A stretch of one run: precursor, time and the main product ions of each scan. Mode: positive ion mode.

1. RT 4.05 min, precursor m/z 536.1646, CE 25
LOW (≤ 10 %)	239.0948	262.9212
MID (10–30 %)	90.9769	167.0550	281.0512	344.9756	359.0255	415.0369
HIGH (> 30 %)	299.0612	330.8434

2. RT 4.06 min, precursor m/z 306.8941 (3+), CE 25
LOW (≤ 10 %)	158.9639	216.8990	238.9331	260.8884	266.8934	271.1689	275.2012	289.1792
MID (10–30 %)	238.9068
HIGH (> 30 %)	90.9769

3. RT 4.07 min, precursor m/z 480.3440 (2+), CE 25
MID (10–30 %)	262.9222	350.8912	361.7950	379.8032
HIGH (> 30 %)	90.9770	282.9042	308.3307	326.3408	462.3348	480.3431

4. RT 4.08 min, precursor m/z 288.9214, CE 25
LOW (≤ 10 %)	261.9600	288.9216
HIGH (> 30 %)	90.9769	220.9341

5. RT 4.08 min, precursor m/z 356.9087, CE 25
LOW (≤ 10 %)	80.9483	97.1015	158.9643	226.9521	273.8393	287.0047	328.8605
HIGH (> 30 %)	90.9769	220.9340	288.9212

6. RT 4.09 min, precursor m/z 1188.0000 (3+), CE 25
MID (10–30 %)	158.9637	215.9697	301.8439
HIGH (> 30 %)	86.0967	90.9768	159.0913	226.9503	949.4881	950.4919	1062.5692

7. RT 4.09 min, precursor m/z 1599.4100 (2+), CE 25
MID (10–30 %)	587.3067	651.3455	669.3781	1069.4012	1785.2926	1809.4152	2366.2512	3080.3774
HIGH (> 30 %)	215.0267	586.3104

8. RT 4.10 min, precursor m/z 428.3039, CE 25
LOW (≤ 10 %)	80.9480	106.0863	220.9343	386.2578
MID (10–30 %)	90.9768	340.2507	359.0276	382.2701	409.2725
HIGH (> 30 %)	368.2465

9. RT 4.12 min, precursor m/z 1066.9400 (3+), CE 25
MID (10–30 %)	86.0967	770.4302	871.4705	958.5091	959.5026	1057.5790
HIGH (> 30 %)	159.0909	586.3079	587.3118	699.3882

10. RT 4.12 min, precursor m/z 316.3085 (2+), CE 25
MID (10–30 %)	214.9167	252.8948	266.8928	270.9067	493.4777	518.4903
HIGH (> 30 %)	140.1431	232.9277	250.9381	492.4739

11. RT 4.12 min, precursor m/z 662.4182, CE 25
LOW (≤ 10 %)	90.9770	104.1071	317.0962
MID (10–30 %)	160.0425	184.0725	220.0426	328.3201
HIGH (> 30 %)	217.0637	310.3097	335.1050

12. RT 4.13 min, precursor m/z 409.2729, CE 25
LOW (≤ 10 %)	80.9483	84.9601	90.9770	220.9339	322.2409	358.2634	386.2563
MID (10–30 %)	340.2517	409.2738
HIGH (> 30 %)	368.2465

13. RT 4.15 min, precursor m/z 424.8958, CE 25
LOW (≤ 10 %)	80.9483	89.0600	95.0858	239.1481	356.8488
MID (10–30 %)	356.2242
HIGH (> 30 %)	90.9770	220.9340	288.9211	384.2188

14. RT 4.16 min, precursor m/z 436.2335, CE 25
LOW (≤ 10 %)	80.9480	350.8919	390.2886
MID (10–30 %)	107.9670	149.0229	282.9043
HIGH (> 30 %)	90.9769	220.9338	288.9210	306.2761

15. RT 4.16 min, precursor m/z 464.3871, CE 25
LOW (≤ 10 %)	86.0967	90.9769	124.9995	171.1374	184.0731	282.9043	336.8028	363.7888
MID (10–30 %)	381.8003
HIGH (> 30 %)	464.3860

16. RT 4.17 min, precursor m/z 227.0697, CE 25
LOW (≤ 10 %)	102.9706	125.0961	125.9861	163.0272	167.0125	184.0987
MID (10–30 %)	84.9600	143.9966	158.9638
HIGH (> 30 %)	90.9769

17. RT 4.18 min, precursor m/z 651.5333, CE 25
LOW (≤ 10 %)	220.9340	386.2555	443.7659
MID (10–30 %)	90.9766	184.0730	340.2524	350.8916	409.2722	515.7552
HIGH (> 30 %)	368.2467

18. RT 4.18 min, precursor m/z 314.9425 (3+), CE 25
MID (10–30 %)	90.9769	139.1114	185.1174	280.2344	291.9268	298.2446
HIGH (> 30 %)	203.1275	250.9005	259.1897	268.9107

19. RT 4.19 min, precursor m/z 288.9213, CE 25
LOW (≤ 10 %)	261.9607	288.9211
HIGH (> 30 %)	90.9769	220.9340

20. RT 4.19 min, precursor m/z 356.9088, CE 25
LOW (≤ 10 %)	80.9482	91.0573	158.9634	226.9507	261.9598	287.0056	328.8611
HIGH (> 30 %)	90.9769	220.9341	288.9216

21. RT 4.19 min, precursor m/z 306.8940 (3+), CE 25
LOW (≤ 10 %)	151.0751	158.9639	216.8989	260.8882	266.8931	271.1691	275.1978	289.1774
MID (10–30 %)	238.9068
HIGH (> 30 %)	90.9769

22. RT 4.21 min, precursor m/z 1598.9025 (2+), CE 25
MID (10–30 %)	175.1183	215.9827	410.2009	587.3098	699.3913	764.4222	958.5147	1298.7161	1638.5701
HIGH (> 30 %)	586.3097

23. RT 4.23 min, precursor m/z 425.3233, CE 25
LOW (≤ 10 %)	80.9480	95.0855	298.8764	356.2230	357.9244	384.2187
HIGH (> 30 %)	90.9769	220.9341	288.9212	425.3222

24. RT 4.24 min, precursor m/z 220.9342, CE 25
LOW (≤ 10 %)	95.0857	161.1324	203.1798
HIGH (> 30 %)	90.9769

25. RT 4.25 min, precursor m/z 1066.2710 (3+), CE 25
MID (10–30 %)	86.0967	159.0913	587.3157	699.3965	770.4236	871.4650	958.5072	998.2025	1058.5741
HIGH (> 30 %)	586.3085

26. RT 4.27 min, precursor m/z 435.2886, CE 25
LOW (≤ 10 %)	80.9485	89.0602	107.9670	220.9332	350.8923	389.2860
MID (10–30 %)	90.9769	348.2579
HIGH (> 30 %)	366.2672	394.2621

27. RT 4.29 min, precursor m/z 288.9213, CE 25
LOW (≤ 10 %)	261.9598	288.9211
HIGH (> 30 %)	90.9769	220.9341

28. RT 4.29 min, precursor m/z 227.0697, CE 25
LOW (≤ 10 %)	102.9705	125.0959	125.9862	163.0274	167.0125	184.0995
MID (10–30 %)	84.9601	143.9965	158.9638
HIGH (> 30 %)	90.9769

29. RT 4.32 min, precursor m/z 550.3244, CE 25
LOW (≤ 10 %)	211.1349	220.9342	278.8939	288.9214	344.8964
MID (10–30 %)	90.9767	269.1100
HIGH (> 30 %)	227.0632	324.1772	550.3233

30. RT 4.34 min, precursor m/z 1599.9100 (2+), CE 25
MID (10–30 %)	90.9769	214.1562	301.2108	699.3854	958.5052	2616.4128	2937.3572	2964.4673
HIGH (> 30 %)	586.3086	587.3132

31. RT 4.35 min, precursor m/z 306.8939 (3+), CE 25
LOW (≤ 10 %)	158.9636	216.8991	250.9056	260.8877	271.1710	275.2007	289.1799	289.2139
MID (10–30 %)	238.9067
HIGH (> 30 %)	90.9770

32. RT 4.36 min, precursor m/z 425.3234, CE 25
LOW (≤ 10 %)	80.9481	95.0856	298.9195	356.8470	357.9242
MID (10–30 %)	298.8763
HIGH (> 30 %)	90.9769	220.9339	288.9211	425.3222

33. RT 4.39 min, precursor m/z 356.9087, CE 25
LOW (≤ 10 %)	80.9480	91.0574	158.9636	226.9516	261.9608	287.0071	328.8629
HIGH (> 30 %)	90.9769	220.9339	288.9211

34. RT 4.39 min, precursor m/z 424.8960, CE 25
LOW (≤ 10 %)	80.9481	95.0854	158.9633	226.9503	328.8600	356.8475	374.8609
HIGH (> 30 %)	90.9770	220.9340	288.9212

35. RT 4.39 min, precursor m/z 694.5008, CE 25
LOW (≤ 10 %)	86.0966	90.9768	123.0793	262.9219	288.9202	496.3373	694.4986
HIGH (> 30 %)	184.0730

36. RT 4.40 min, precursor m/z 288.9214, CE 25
LOW (≤ 10 %)	288.9205
HIGH (> 30 %)	90.9769	220.9340

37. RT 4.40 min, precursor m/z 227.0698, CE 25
LOW (≤ 10 %)	102.9706	125.0958	125.9862	163.0270	167.0126	184.0996
MID (10–30 %)	84.9601	143.9965	158.9637
HIGH (> 30 %)	90.9769

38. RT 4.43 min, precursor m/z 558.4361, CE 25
LOW (≤ 10 %)	540.4244
HIGH (> 30 %)	256.2629	558.4354

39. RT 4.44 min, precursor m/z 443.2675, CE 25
LOW (≤ 10 %)	220.9339	238.9066
MID (10–30 %)	90.9770	158.9640	323.2254	359.2458	364.2518	397.2624	443.2676
HIGH (> 30 %)	341.2358

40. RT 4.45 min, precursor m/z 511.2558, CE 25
LOW (≤ 10 %)	214.0975	220.9343	306.8963	409.2240	419.2418
MID (10–30 %)	90.9772	198.9887	381.2970
HIGH (> 30 %)	391.2119	465.2488

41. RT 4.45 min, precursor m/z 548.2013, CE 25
LOW (≤ 10 %)	220.9342	262.9233	282.9054	350.8918
MID (10–30 %)	221.9193	329.2423	407.1858	548.2032
HIGH (> 30 %)	90.9770	475.1724

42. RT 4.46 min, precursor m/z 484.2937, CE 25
LOW (≤ 10 %)	90.9770	220.9334	364.2504	383.2808	415.2711
MID (10–30 %)	323.2249	359.2464
HIGH (> 30 %)	341.2358	397.2619	443.2672

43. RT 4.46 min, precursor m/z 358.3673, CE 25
LOW (≤ 10 %)	80.9481	90.9769	161.0168	168.9636	220.9339	221.9376	298.8776	298.9200	340.3580
HIGH (> 30 %)	358.3675

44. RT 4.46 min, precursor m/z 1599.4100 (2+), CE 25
MID (10–30 %)	80.9483	216.7486	726.2134	958.5104	1057.5861	1856.4138	2191.6147
HIGH (> 30 %)	90.9768	327.2284	586.3087

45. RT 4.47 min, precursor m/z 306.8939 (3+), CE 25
LOW (≤ 10 %)	81.0701	158.9635	216.8988	260.8878	271.1690	275.1997	289.1794	289.2139
MID (10–30 %)	238.9069
HIGH (> 30 %)	90.9770

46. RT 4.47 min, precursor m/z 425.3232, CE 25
LOW (≤ 10 %)	80.9480	90.9769	95.0855	214.1684	288.9210	298.8775	342.2393	357.9945
MID (10–30 %)	220.9341
HIGH (> 30 %)	425.3226

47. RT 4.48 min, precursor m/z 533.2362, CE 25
LOW (≤ 10 %)	409.2216	419.2430
MID (10–30 %)	198.9889	431.2041	533.2362
HIGH (> 30 %)	90.9770	329.2420	391.2124	459.1996	465.2493

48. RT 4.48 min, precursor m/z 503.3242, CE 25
MID (10–30 %)	90.9769	167.0554	323.2249	359.2461	383.1788
HIGH (> 30 %)	299.0610	341.2364	397.2620	443.2678	457.2193

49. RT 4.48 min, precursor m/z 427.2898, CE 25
LOW (≤ 10 %)	90.9771	143.0186	179.0398	213.9238	220.9341	341.3027	361.2790
MID (10–30 %)	230.2473	231.2509
HIGH (> 30 %)	161.0292

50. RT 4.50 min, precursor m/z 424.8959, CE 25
MID (10–30 %)	341.2361
HIGH (> 30 %)	90.9770	220.9341	288.9214

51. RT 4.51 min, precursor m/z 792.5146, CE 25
LOW (≤ 10 %)	341.2352	360.1718	448.2247	682.5308	705.5074	718.4763	719.4807
MID (10–30 %)	184.0728	686.4784
HIGH (> 30 %)	645.4500

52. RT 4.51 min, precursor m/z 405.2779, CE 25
LOW (≤ 10 %)	90.9771	318.7904	336.8017	363.7889	381.7984	383.2852
MID (10–30 %)	323.2253	359.2457	364.2516
HIGH (> 30 %)	341.2355

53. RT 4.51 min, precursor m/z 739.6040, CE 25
LOW (≤ 10 %)	90.9770	184.0731	215.0708	361.2773	439.3790	440.3778	522.4579
MID (10–30 %)	399.2951	665.5552
HIGH (> 30 %)	381.2966

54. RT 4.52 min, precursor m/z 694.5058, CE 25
LOW (≤ 10 %)	86.0969	123.0796	336.1740	337.1806	338.1905	355.1935	378.2075	478.3296	694.4995
HIGH (> 30 %)	184.0730

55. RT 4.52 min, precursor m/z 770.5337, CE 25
MID (10–30 %)	329.2433	338.1894	370.1798	412.2266	430.2375	679.4952
HIGH (> 30 %)	184.0730	341.3045	357.2095	696.4979

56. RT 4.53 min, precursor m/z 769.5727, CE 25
LOW (≤ 10 %)	184.0728	329.2415	429.2770	463.3198	503.3174	627.4633
HIGH (> 30 %)	769.5728

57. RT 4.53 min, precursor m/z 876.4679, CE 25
LOW (≤ 10 %)	603.5303	814.4551
MID (10–30 %)	391.2122	577.5170	629.4769	747.4135	803.4397	846.4532
HIGH (> 30 %)	773.4285	876.4674

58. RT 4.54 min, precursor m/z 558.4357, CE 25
LOW (≤ 10 %)	499.3122	540.4237
HIGH (> 30 %)	256.2628	558.4354

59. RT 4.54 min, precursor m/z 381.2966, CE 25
LOW (≤ 10 %)	214.7605	359.0288
HIGH (> 30 %)	381.2967

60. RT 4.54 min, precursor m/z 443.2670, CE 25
LOW (≤ 10 %)	90.9770	383.2834	401.2852	415.2705
MID (10–30 %)	323.2249	359.2459	364.2512	397.2614	443.2670
HIGH (> 30 %)	341.2355

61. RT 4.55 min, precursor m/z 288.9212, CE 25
LOW (≤ 10 %)	261.9615	288.9216
HIGH (> 30 %)	90.9769	220.9340

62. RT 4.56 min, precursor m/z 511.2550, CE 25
LOW (≤ 10 %)	90.9768	97.0262	409.2223	419.2428	432.2381	506.2769
MID (10–30 %)	198.9886	381.2966
HIGH (> 30 %)	391.2120	465.2490

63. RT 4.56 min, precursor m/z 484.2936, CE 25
LOW (≤ 10 %)	364.2510	383.2818	415.2722	438.2888	484.2930
MID (10–30 %)	323.2252	359.2459
HIGH (> 30 %)	341.2356	397.2617	443.2671

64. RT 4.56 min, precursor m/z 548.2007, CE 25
LOW (≤ 10 %)	350.8919	360.1696	425.1923	480.2144
MID (10–30 %)	221.9192	329.2418	407.1845	548.2000
HIGH (> 30 %)	90.9769	475.1722

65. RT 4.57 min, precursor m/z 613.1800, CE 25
HIGH (> 30 %)	90.9768	286.8979	288.9212	310.9341	324.9508	357.0695	358.0674	391.2119	537.1635	567.1748

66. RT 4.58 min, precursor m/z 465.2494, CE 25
LOW (≤ 10 %)	166.9621
MID (10–30 %)	90.9768	97.0264	341.2351	409.2231	419.2436	432.2386
HIGH (> 30 %)	198.9886	391.2120	465.2498

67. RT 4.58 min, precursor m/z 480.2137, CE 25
LOW (≤ 10 %)	220.9338
MID (10–30 %)	90.9772	262.9222	282.9053	360.1718	361.7937	379.8046	425.1951	448.2106
HIGH (> 30 %)	407.1840

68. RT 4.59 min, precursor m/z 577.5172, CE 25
LOW (≤ 10 %)	97.1016	239.2358	265.2514	537.1429
MID (10–30 %)	81.0703	83.0859	85.1016	95.0858	109.1011
HIGH (> 30 %)	577.5153

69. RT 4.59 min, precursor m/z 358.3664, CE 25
LOW (≤ 10 %)	80.9483	90.9768	116.0527	168.9627	220.9344	221.9391	290.0054	298.8786	298.9203
HIGH (> 30 %)	358.3671

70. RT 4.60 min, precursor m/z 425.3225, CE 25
LOW (≤ 10 %)	90.9770	220.9344	288.9220
HIGH (> 30 %)	425.3224

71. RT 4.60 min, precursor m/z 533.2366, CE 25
LOW (≤ 10 %)	419.2442
MID (10–30 %)	198.9885	413.2645	431.2057	533.2344
HIGH (> 30 %)	90.9769	329.2417	391.2126	459.2004	465.2494

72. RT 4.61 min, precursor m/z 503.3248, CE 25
MID (10–30 %)	90.9767	220.9343	323.2236	383.1804	397.2646
HIGH (> 30 %)	167.0549	299.0601	341.2360	443.2689	457.2181

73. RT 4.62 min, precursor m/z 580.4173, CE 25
LOW (≤ 10 %)	80.9482	90.9771	382.3012	386.8557	444.8217	466.2522	504.2169	512.2438	534.2363
HIGH (> 30 %)	580.4177

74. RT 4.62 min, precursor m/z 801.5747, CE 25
MID (10–30 %)	184.0734	359.2482	364.2524	415.2739	663.5221	681.5324
HIGH (> 30 %)	323.2253	341.2357	397.2613	443.2677

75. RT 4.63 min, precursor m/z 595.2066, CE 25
LOW (≤ 10 %)	481.2121	521.1704	549.1891
MID (10–30 %)	90.9768	413.2660	453.1832	471.1944	519.1888	595.2085
HIGH (> 30 %)	527.2194

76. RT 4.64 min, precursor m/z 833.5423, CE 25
MID (10–30 %)	299.0622	355.0703	356.0724	363.1108	493.2459	516.2635	713.4963
HIGH (> 30 %)	335.1158	353.1265	475.2370

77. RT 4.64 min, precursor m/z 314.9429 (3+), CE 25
MID (10–30 %)	90.9768	139.1113	185.1165	273.9151	280.2338	298.2439
HIGH (> 30 %)	203.1273	250.9010	259.1902	268.9109

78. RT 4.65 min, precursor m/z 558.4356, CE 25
LOW (≤ 10 %)	499.3140	540.4244
HIGH (> 30 %)	256.2629	558.4358

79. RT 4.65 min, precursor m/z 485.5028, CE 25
LOW (≤ 10 %)	228.2316	284.2943
HIGH (> 30 %)	256.2628	485.5031

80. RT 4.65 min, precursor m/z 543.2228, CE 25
LOW (≤ 10 %)	90.9770	171.0045	189.0145	301.1404	454.2916
HIGH (> 30 %)	413.2651

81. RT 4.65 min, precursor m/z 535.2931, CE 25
MID (10–30 %)	90.9768	222.9906	241.0013	262.9216	330.8435	358.1307	475.2388
HIGH (> 30 %)	335.1156	353.1261	413.2658

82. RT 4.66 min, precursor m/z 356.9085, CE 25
LOW (≤ 10 %)	80.9486	83.0859	158.9638	181.1582	261.9610	287.0067	301.8531
HIGH (> 30 %)	90.9770	220.9341	288.9212

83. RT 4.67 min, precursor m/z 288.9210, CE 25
LOW (≤ 10 %)	288.9209
HIGH (> 30 %)	90.9769	220.9341

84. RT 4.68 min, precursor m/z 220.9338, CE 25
LOW (≤ 10 %)	81.0704	95.0858	109.1014	121.1010	133.1012	161.1326	175.1472	203.1435	203.1794
HIGH (> 30 %)	90.9769

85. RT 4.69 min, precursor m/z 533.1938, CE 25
LOW (≤ 10 %)	90.9769	189.0163	220.9344	301.1396	335.1158	353.1260	375.0653	465.2498	533.1951
HIGH (> 30 %)	413.2653

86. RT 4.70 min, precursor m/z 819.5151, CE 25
MID (10–30 %)	80.9484	90.9775	282.9029	301.1385	623.1133	693.5459
HIGH (> 30 %)	184.0725	413.2657	429.2387

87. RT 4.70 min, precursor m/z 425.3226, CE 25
LOW (≤ 10 %)	80.9480	95.0854	113.0593	298.8756	298.9175	357.9247
HIGH (> 30 %)	90.9770	220.9341	288.9213	425.3228

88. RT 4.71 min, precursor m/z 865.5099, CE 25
MID (10–30 %)	222.9908	241.0015	358.1309	363.1106	381.1215	493.2472	516.2617
HIGH (> 30 %)	335.1158	353.1263	475.2358

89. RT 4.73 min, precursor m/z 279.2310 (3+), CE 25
LOW (≤ 10 %)	80.9482	90.9771	150.0266	191.0697	209.0805	261.2209	279.2311
MID (10–30 %)	167.0336
HIGH (> 30 %)	149.0231

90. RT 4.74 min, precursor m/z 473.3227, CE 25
MID (10–30 %)	80.9483	116.0530	172.1154	301.1419	355.8727	417.2545
HIGH (> 30 %)	90.9770	205.9854	361.1928	413.2655

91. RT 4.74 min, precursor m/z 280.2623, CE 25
LOW (≤ 10 %)	90.9770	95.0857	168.0369	245.2262	263.2364
MID (10–30 %)	82.9452	167.0335	280.2636
HIGH (> 30 %)	149.0231	150.0264

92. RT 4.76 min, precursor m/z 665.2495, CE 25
HIGH (> 30 %)	232.9281	392.8818	413.2659	465.0745	496.2717	497.2703	552.3277	553.3347	605.1945	609.3949

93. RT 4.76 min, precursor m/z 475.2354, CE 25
MID (10–30 %)	80.9483	84.9117	90.9768	220.9335	222.9910	309.1358	358.1330
HIGH (> 30 %)	241.0012	335.1161	353.1266

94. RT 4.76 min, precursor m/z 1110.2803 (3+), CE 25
LOW (≤ 10 %)	700.3930
MID (10–30 %)	86.0968	159.0917	587.3131	699.3903	770.4238	871.4750	958.5048	1057.5693
HIGH (> 30 %)	586.3088

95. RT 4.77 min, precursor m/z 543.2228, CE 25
LOW (≤ 10 %)	90.9772	171.0051	189.0158	454.2928
MID (10–30 %)	301.1404
HIGH (> 30 %)	413.2651

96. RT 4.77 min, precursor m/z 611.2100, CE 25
LOW (≤ 10 %)	90.9769	214.1624	220.9342	239.0952	299.0613	300.0611	301.1407	355.0692
MID (10–30 %)	356.0699
HIGH (> 30 %)	413.2652

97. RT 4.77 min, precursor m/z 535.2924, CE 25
MID (10–30 %)	90.9769	222.9914	241.0016	262.9223	330.8455	358.1319
HIGH (> 30 %)	335.1160	353.1262	413.2655	475.2359

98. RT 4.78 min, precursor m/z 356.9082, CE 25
LOW (≤ 10 %)	80.9481	133.9632	158.9642	215.9894	226.9505	287.0084	328.8631
HIGH (> 30 %)	90.9769	220.9340	288.9213

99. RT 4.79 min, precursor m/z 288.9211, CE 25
LOW (≤ 10 %)	288.9208
HIGH (> 30 %)	90.9769	220.9340

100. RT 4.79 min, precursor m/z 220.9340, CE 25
LOW (≤ 10 %)	95.0859	161.1321	203.1438	203.1791
HIGH (> 30 %)	90.9769

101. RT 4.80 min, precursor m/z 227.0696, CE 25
LOW (≤ 10 %)	102.9705	125.0959	163.0272	167.0125	184.0993
MID (10–30 %)	84.9601	125.9862	143.9965	158.9638
HIGH (> 30 %)	90.9769

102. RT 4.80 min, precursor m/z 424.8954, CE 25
LOW (≤ 10 %)	80.9482	95.0857	96.9220	158.9638	226.9512	356.8465	374.8578
HIGH (> 30 %)	90.9769	220.9340	288.9212

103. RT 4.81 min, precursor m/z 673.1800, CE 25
LOW (≤ 10 %)	80.9482	89.0598	90.9766	214.9569	262.9215	282.9054	454.2974	605.1953
MID (10–30 %)	301.1411
HIGH (> 30 %)	413.2652

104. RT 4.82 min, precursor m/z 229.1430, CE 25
MID (10–30 %)	95.0858
HIGH (> 30 %)	81.0704	109.1013	123.0804	137.0595	141.0910	151.0751	169.0856	187.0961	229.1401

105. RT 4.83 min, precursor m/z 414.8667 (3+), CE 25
MID (10–30 %)	80.9482	90.9771	344.9764	456.2969
HIGH (> 30 %)	119.0856	220.9342	278.8932	288.9211	302.1447	303.1461

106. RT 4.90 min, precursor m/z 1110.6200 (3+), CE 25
MID (10–30 %)	86.0968	90.9769	159.0915	226.9508	699.3928	770.4304	871.4779	1057.5649
HIGH (> 30 %)	586.3088	587.3132

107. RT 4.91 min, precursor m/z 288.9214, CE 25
LOW (≤ 10 %)	261.9611	288.9214
HIGH (> 30 %)	90.9769	220.9340

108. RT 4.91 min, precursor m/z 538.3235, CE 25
LOW (≤ 10 %)	86.0968	90.9771	184.0730	288.9222	301.0587	477.2713	495.2801
MID (10–30 %)	167.9794
HIGH (> 30 %)	104.1072	538.3261

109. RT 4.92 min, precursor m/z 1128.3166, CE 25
MID (10–30 %)	90.9771	91.0577	167.0545	285.0084
HIGH (> 30 %)	225.0426	239.0947	299.0617	355.0690	359.0274	429.0899

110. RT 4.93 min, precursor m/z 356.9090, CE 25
LOW (≤ 10 %)	80.9485	91.0578	158.9639	226.9510	261.9612	287.0076	328.8621
HIGH (> 30 %)	90.9769	220.9341	288.9213

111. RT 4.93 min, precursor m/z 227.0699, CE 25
LOW (≤ 10 %)	102.9704	125.0962	125.9863	163.0273	167.0125	186.0429
MID (10–30 %)	84.9601	143.9965	158.9638
HIGH (> 30 %)	90.9769

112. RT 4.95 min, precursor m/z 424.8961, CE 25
LOW (≤ 10 %)	95.0858	96.9220	158.9639	226.9521	239.1488	356.8476	378.8422
HIGH (> 30 %)	90.9770	220.9340	288.9212

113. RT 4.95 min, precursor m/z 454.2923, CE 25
LOW (≤ 10 %)	80.9482	95.0859	220.9347	238.9068	282.9040	300.9168	336.8861
MID (10–30 %)	90.9770	301.1401
HIGH (> 30 %)	413.2650

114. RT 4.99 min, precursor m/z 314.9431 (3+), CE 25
MID (10–30 %)	90.9769	139.1116	246.9454	273.9164	280.2336	298.2457
HIGH (> 30 %)	203.1274	250.9007	259.1901	268.9110

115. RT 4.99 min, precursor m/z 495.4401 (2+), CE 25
LOW (≤ 10 %)	340.3574
MID (10–30 %)	318.7919	322.3468	336.8028	421.3252	439.2025
HIGH (> 30 %)	323.3495	341.3601	477.3526	495.4402

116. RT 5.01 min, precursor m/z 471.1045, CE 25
LOW (≤ 10 %)	80.9482	262.9225	286.0349	288.9193	334.9156
MID (10–30 %)	90.9769	116.0528	172.1149	220.9341
HIGH (> 30 %)	471.1046

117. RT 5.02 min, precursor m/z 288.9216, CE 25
LOW (≤ 10 %)	288.9213
HIGH (> 30 %)	90.9769	220.9340

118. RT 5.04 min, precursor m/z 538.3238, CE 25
LOW (≤ 10 %)	90.9769	124.9377	288.9213	299.0611	301.0594	477.2710	495.2812
MID (10–30 %)	104.1072	167.9794
HIGH (> 30 %)	538.3240

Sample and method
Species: Homo sapiens
Instrument: ABI Sciex 6600 TripleTOF
Study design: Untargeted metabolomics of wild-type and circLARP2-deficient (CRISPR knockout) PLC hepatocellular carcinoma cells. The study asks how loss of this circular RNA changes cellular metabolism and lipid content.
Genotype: wild type
Material: Cultured cells
Strain: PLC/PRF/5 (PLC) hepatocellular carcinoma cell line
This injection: chromatography: HILIC; ACQUITY UPLC BEH Amide (100 x 2.1mm,1.7um)
Project: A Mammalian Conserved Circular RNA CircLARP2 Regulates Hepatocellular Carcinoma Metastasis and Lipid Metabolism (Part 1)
